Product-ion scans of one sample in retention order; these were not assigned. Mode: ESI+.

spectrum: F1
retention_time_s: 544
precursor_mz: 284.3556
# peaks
83.9121 7799
102.0868 7999
166.9806 8998
173.1508 9399
187.1559 10000
202.8714 8597
229.0894 9198
233.8968 7999
251.1002 7999
262.0797 9800
END

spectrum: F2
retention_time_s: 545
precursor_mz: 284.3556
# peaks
116.9610 6979
184.8819 7173
204.0324 10000
215.0579 7173
265.1814 7924
269.0447 7361
270.1523 8868
282.2814 7736
END

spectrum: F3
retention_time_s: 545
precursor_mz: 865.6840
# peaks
158.9572 9869
226.9487 7141
300.9916 6103
351.8870 6103
381.1559 6879
439.2931 7402
440.9545 6622
625.1550 5972
659.3846 10000
683.9211 8048
END

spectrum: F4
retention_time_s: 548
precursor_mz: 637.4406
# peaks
226.9511 2575
362.9234 1717
430.9129 1878
549.2552 1914
550.2480 1646
557.4376 10000
558.4427 3041
559.2252 1699
605.2717 1931
635.4487 1771
END

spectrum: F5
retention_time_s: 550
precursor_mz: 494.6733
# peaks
171.0598 3616
226.9483 10000
242.2841 4462
246.9927 3924
270.3120 6925
355.2498 3847
456.6889 3463
477.3969 4154
491.3034 3463
492.5091 3539
END

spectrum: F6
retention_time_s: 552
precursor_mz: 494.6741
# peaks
226.9521 8482
243.2872 5091
271.3265 4374
288.9203 5804
327.2176 4643
362.9368 5804
423.3378 10000
424.3432 6161
428.1526 4374
438.2282 4909
END

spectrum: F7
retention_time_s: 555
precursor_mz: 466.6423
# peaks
226.9451 6055
242.2939 7109
274.7607 8422
373.2072 7633
385.0036 6187
391.3937 6711
407.6955 6187
463.7953 6187
464.2683 10000
464.3046 8820
END

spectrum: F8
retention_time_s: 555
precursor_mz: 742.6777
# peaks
113.0910 7680
226.9467 9853
362.9197 7247
381.2862 9567
431.9423 7247
473.1031 7100
532.4882 9273
675.3502 8693
724.5020 10000
739.4457 8407
END

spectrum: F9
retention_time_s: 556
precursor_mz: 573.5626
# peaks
144.1358 6198
173.0942 7187
221.9846 7468
315.2869 7468
336.9402 6620
366.1526 7468
499.3521 7609
555.4584 8734
570.3177 6057
571.3088 10000
END

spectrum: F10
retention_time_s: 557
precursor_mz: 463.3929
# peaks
165.8445 5420
184.8827 5900
242.2759 6265
273.0581 6505
311.2089 6385
357.1997 5540
378.8441 5900
442.2001 6145
445.3647 10000
461.3018 5420
END

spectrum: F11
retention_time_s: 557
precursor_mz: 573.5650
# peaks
200.9496 10000
227.1996 6895
285.2613 7069
355.1640 7928
364.8437 8960
487.3781 9133
499.7864 7758
539.2169 8101
550.1667 7238
571.4689 7069
END

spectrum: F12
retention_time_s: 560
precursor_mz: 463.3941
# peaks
135.0019 6946
179.0977 10000
242.2778 7628
325.0479 8644
329.0745 8644
363.1383 8644
377.1833 7117
385.2209 7798
391.8727 7798
424.8901 7968
END

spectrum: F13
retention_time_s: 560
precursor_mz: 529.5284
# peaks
133.0830 9474
210.2207 7541
216.9260 8422
226.9474 6489
313.1664 9119
404.9150 7719
485.3676 8422
526.2946 10000
526.8542 7015
527.3978 8067
END

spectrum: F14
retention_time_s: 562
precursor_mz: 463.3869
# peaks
242.2832 7091
243.2876 7636
270.3191 8362
303.2221 8728
325.0771 8182
326.9057 8362
385.2354 7091
394.2797 10000
423.9480 7457
461.1838 7270
END

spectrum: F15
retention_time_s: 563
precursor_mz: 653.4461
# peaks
226.9555 3829
362.9298 3616
465.2232 7726
503.2501 6382
523.3475 3901
537.2247 3404
565.2424 10000
566.2563 4255
580.2627 4040
651.2736 4040
END

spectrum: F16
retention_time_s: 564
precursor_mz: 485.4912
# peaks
115.9802 7817
141.1246 9451
142.9363 8542
205.1054 9817
216.9171 7275
282.9432 9634
370.1256 8542
467.7975 10000
482.2523 7275
483.5366 8725
END

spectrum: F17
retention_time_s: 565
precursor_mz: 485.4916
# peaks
165.0893 5761
225.9568 4558
291.2305 4480
312.2943 4080
451.2245 3840
452.8279 4720
457.3016 3759
474.2892 3759
482.2625 10000
483.2766 5442
END

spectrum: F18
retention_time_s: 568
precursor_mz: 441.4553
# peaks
134.0012 6937
158.9685 7420
192.9450 6288
208.1412 8385
271.2469 6776
372.9583 6615
421.3686 10000
438.2651 7420
438.8019 6615
439.2605 6288
END

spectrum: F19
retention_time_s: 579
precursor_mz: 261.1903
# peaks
98.9717 3446
163.9740 4874
172.8324 4538
198.9632 3361
201.1245 3025
259.0739 3110
259.1116 10000
END

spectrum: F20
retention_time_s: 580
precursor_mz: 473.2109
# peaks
116.0529 1431
172.1130 2137
197.9794 1035
268.0166 1483
270.9709 880
286.0314 1604
396.1672 931
433.1505 1414
471.1077 10000
471.3395 1586
END

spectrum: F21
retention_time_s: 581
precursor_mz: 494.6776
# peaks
158.9731 5841
226.9517 10000
242.2892 6964
250.9623 6401
271.3184 5393
288.9264 8089
429.2379 6067
430.9117 7304
444.3157 6630
463.7925 6852
END

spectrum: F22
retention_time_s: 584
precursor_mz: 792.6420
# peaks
133.0857 8667
226.9510 8165
252.8754 7003
336.9293 10000
424.9613 7499
431.9133 7835
524.8115 8832
554.4929 7835
621.3683 6832
722.2883 7669
END

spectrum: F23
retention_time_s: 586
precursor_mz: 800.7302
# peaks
164.9239 1991
225.1120 1991
245.1812 2037
271.1128 1991
355.2743 2081
357.1558 2037
466.5276 2353
624.5136 10000
625.5138 6288
797.5558 2037
END

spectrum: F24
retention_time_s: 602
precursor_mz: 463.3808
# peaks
179.0718 7545
210.1156 8857
242.2823 7871
371.2588 7710
376.7769 9188
394.1165 10000
425.2795 8527
460.2112 9188
461.1593 8366
461.2336 9188
END

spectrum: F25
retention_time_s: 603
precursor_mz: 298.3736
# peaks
114.0384 4798
130.1181 4798
158.9680 6668
175.0053 6800
184.8872 10000
210.9319 4798
252.1527 6133
254.8773 4934
266.1881 5733
280.8737 4934
END

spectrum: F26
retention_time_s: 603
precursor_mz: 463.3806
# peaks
172.0356 9149
242.2796 9578
242.3013 10000
287.1442 8935
308.8803 8721
330.9349 8721
386.2441 9149
396.8865 8513
397.3227 8935
461.1721 9786
END

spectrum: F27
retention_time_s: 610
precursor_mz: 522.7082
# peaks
184.8834 8869
248.1344 5054
270.3155 5983
271.3195 5880
287.1817 5776
320.8672 8353
388.8476 10000
448.6999 6499
519.3175 6086
520.5910 6706
END

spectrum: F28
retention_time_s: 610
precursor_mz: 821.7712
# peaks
227.9601 7580
265.9581 6775
528.8209 7904
614.0793 7256
640.5809 8228
643.8181 7256
676.7529 7580
817.5058 10000
818.6813 6937
819.6152 7742
END

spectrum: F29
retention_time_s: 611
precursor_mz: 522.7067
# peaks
184.8851 7905
221.1412 5103
270.3131 10000
306.8959 6001
320.8599 6104
327.2125 5402
331.1887 6104
388.8554 7002
520.5865 6001
520.8164 6001
END

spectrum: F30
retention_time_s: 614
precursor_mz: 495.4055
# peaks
90.9753 2080
226.9501 10000
270.3152 2080
295.9363 2345
328.0741 2212
463.3150 2920
469.2572 2080
492.2972 2345
492.5519 2168
493.5416 2080
END

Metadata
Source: Cyanobacteria
Mass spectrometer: maXis
Preparation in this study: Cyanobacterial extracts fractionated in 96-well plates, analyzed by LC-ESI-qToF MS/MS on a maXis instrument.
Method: LC-ESI-qToF MS/MS, maXis
Data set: Cyanobacteria
